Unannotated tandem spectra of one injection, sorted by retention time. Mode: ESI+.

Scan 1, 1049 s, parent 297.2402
74.096 22
297.241 100

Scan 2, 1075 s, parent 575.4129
334.242 5
352.252 14
575.413 100

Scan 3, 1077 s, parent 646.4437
507.442 12
646.445 100

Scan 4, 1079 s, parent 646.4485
507.440 16
646.444 100

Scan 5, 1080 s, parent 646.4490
507.441 12
508.444 4
646.446 100

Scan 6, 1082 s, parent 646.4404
507.441 14
508.442 3
646.445 100

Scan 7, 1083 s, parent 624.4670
227.926 11
228.910 7
246.921 6
247.933 6
290.246 45
291.248 6
339.197 8
356.223 26
357.225 6
374.234 94
375.238 23
526.495 10
606.452 83
607.456 32
608.454 10
622.028 100
624.463 74

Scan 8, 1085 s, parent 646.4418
507.440 12
508.444 3
646.445 100

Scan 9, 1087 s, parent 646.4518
507.441 11
508.446 3
646.445 100

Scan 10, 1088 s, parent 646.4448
507.443 10
508.444 4
646.445 100

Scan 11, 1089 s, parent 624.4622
104.961 9
225.931 8
227.926 5
228.911 5
229.922 6
246.922 5
290.246 47
291.250 10
339.197 12
356.223 29
357.228 8
374.234 93
375.236 13
526.495 9
606.452 100
607.456 40
608.458 10
622.028 80
624.462 85

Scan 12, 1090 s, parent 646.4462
507.442 12
508.446 4
646.445 100

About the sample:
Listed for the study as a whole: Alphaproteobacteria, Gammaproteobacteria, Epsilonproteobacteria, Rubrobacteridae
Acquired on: maXis
Extract: acetone extract of biomass
Material: bacterial cells
Method: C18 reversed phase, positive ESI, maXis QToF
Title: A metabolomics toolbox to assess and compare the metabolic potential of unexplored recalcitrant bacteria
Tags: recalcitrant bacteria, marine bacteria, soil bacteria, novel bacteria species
